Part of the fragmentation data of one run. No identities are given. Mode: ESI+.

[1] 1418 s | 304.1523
Product m/z	int
172.8593	999
113.0599	382
202.0834	210
143.8611	206
72.9386	158
111.1176	155
68.9433	92
95.0887	72
69.0711	31

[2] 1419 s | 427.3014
Product m/z	int
427.3006	999
349.1428	506
315.1257	113
367.2778	81
269.1023	70
355.2451	40
283.0700	36
253.0486	34
55.0627	32
167.0575	27
391.1807	21
96.9709	21
82.9573	19
331.1347	19
72.9386	18

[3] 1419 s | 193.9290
Product m/z	int
135.0426	999
107.0471	786
77.0360	142
77.0430	133
79.0521	127
89.0352	58
58.0647	46

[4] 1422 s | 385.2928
Product m/z	int
385.2970	999
191.0937	267
242.1112	233
129.0508	137
167.1041	94
331.2235	88
199.1014	68
195.0302	68
109.1051	51
105.0687	50
55.0586	36
55.0235	18

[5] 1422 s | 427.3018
Product m/z	int
427.2992	999
349.1404	352
381.1819	115
355.2400	111
170.9969	77
213.0221	65
367.1834	57
55.9375	44
71.0842	37
351.1859	28

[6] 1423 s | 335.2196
Product m/z	int
205.1526	999
149.0210	638
97.9631	345
91.0532	250
125.0953	195

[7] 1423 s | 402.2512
Product m/z	int
275.1633	999
367.2247	470
367.2017	405
219.1048	368
339.2491	276
293.1910	256
265.1775	250
191.1051	207
165.1298	192
265.1901	183
247.1668	176
237.0997	115
214.9141	110
167.1088	97
55.0204	83
86.0580	69
57.0716	57
163.1166	48
105.0680	38
74.0584	32

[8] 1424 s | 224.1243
Product m/z	int
208.0352	999
192.0011	806
137.9690	177
134.0126	174
163.9654	142
73.0469	115
161.9546	101
206.0429	91
177.9873	84
75.0257	82
133.0145	73
115.9989	68
176.9711	63
120.0008	52
96.9400	47
191.0010	44
56.9654	36

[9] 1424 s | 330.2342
Product m/z	int
277.1752	999
137.0569	604
249.1729	434
277.1991	229
79.0555	214
91.0542	164
231.1731	157
80.9743	155
151.0676	127
145.1081	124
135.0795	120
135.1237	120
67.0533	84
137.0987	80
121.1032	76
294.2056	59
99.0843	34

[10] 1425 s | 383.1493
Product m/z	int
227.0368	999

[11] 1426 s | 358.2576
Product m/z	int
341.0888	999
341.1087	652
277.1813	626
340.1545	347
341.0755	260
305.2575	164
115.0352	50

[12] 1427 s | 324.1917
Product m/z	int
279.0922	999
193.0987	997
278.1675	499
306.1893	419
149.0245	341
137.1121	327
280.1942	200
278.1905	200
82.9870	73
165.1018	51

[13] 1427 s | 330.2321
Product m/z	int
137.0591	999
277.1766	928
165.0918	128
175.1154	119
147.1135	109
81.0728	108
109.0662	104
161.1213	101
277.2092	100
276.2084	100
95.0848	97
249.1837	95
193.1224	83
179.1162	80
146.0726	72
139.1115	71
119.0879	65
231.1703	61
55.0572	59
83.0893	55
77.0403	53
161.0926	51
55.0225	44
121.1019	44
98.9812	40

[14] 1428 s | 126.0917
Product m/z	int
84.9591	999
71.9519	880
55.9591	237
55.9347	153
56.9671	137
53.0401	33

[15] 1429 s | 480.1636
Product m/z	int
378.0976	999
434.1634	595
318.0516	140
434.1410	138
349.0651	125
306.0533	81
392.1062	68
291.0547	52
318.0783	48
366.0956	48
349.0834	40
346.0573	36
392.1280	30

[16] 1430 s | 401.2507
Product m/z	int
295.2220	999
277.2269	968
337.2301	747
141.1233	656
277.2117	533
329.2093	527
338.2684	481
177.1299	387
223.1325	347
163.1103	297
231.1476	265
99.0875	231
383.2487	228
81.0748	209
109.0975	182
93.0715	168
145.0943	140
127.1095	66
79.0588	52
57.0369	44

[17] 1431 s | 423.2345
Product m/z	int
335.2174	999
405.2455	340
405.2270	146
405.2088	65
382.1706	31

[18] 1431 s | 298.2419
Product m/z	int
282.0505	999
266.0298	401
249.9920	327
205.0062	296
180.0021	139
249.9748	123
208.0343	112
207.0309	74
203.9961	74
193.9793	72
140.0267	31

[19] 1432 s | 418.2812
Product m/z	int
295.2309	999
383.2570	512
347.2276	460
277.2219	436
313.2319	412
295.2159	225
179.1019	195
372.2070	168
319.2230	156
244.9422	136
177.1271	116
97.0642	115
329.2055	105
277.2000	97
69.0718	97
156.8877	73
151.1034	71
365.2406	56
81.0698	52
141.1298	52
69.0354	48
95.0857	43
153.1338	36
133.0615	34

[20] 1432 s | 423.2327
Product m/z	int
335.2161	999
405.2145	415
387.1833	382
405.2359	342
335.2332	333
363.1076	277
377.2605	188
299.0878	168
405.1598	146
141.1202	115
214.9142	71
149.0271	59
377.2070	47
81.0736	44

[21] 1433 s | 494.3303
Product m/z	int
494.3317	999
332.2781	441
314.2632	317
374.2914	144
216.1263	98
231.0982	90
456.2082	64
453.1598	63
476.3243	49
476.1949	49
60.0466	35
211.0556	32
459.2441	16

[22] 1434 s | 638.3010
Product m/z	int
621.2859	999
155.0683	749
69.0359	645
241.1028	553
449.1889	283
345.1497	248
191.0820	185
363.1597	170
345.1674	165
259.1124	143
535.2214	103
363.1772	85
87.0472	42

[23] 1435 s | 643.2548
Product m/z	int
643.2546	999
539.2105	307
367.1339	141
385.1500	91
281.1101	91
213.0769	91
453.1844	66
195.0617	54
385.1306	46
299.0887	40
281.0898	39
557.2299	18
299.1155	13

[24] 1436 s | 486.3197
Product m/z	int
468.3011	999
468.3209	184
298.2022	127
468.3302	99
423.2127	91
298.2302	79
240.1417	69
240.1528	69
124.0752	66

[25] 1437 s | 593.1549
Product m/z	int
355.0588	999
281.0522	252
256.1609	173
266.9949	91
73.0471	46
285.0099	46

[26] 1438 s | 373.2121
Product m/z	int
268.9962	999
252.9653	581
357.0689	548
250.9827	324
73.0483	298
266.9997	229
214.1229	223
283.0489	184
267.9970	132
373.2107	110
270.9763	110
335.1799	91
277.2218	79
186.1227	78
281.0524	72
248.9834	68
224.9194	64
207.0282	62
205.0193	61
251.9635	60
224.9358	57
206.9973	55
267.0152	54
75.0513	54
287.0089	52
74.0477	51
55.0614	42
209.0211	41

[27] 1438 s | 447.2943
Product m/z	int
149.0245	999
147.0694	328
401.2306	309
341.0374	285
339.2207	284
279.2251	258
279.2463	258
207.0308	222
83.0866	106
105.0673	79
401.1557	77
365.1623	74
85.1062	71
223.0660	58
137.1343	45

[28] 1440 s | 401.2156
Product m/z	int
401.2132	999
295.2238	643
355.2279	386
277.2216	148
141.1228	148
277.2018	133
341.0873	132
259.2021	115
355.1649	101
256.1579	86
355.1981	67
151.1095	66
149.0538	65
149.1236	44
145.0961	43
105.0688	37
355.0558	34
81.0672	32
225.1515	27
135.0813	21

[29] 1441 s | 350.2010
Product m/z	int
350.1991	999
279.2364	321
171.1142	226
72.0818	122
95.0834	113
279.0978	96
70.0694	72
279.0860	48
121.0995	32
115.0957	31

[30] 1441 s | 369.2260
Product m/z	int
238.9883	999
91.0540	434
149.0992	348
165.0872	268
333.1709	254
315.1901	247
193.1194	193
55.0560	155
240.8402	108
151.0175	85
67.0570	57
55.0162	52

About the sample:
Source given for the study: vinegar
Mass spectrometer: Agilent 5977B,  TripleTOF5600
Material: commercial vinegar
Data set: Comprehensive Metabolomic Comparison of Five Cereal Vinegars Using Non-Targeted and Chemical Isotope Labeling LC-MS Analysis
Keywords: GC-MS, LC-MS
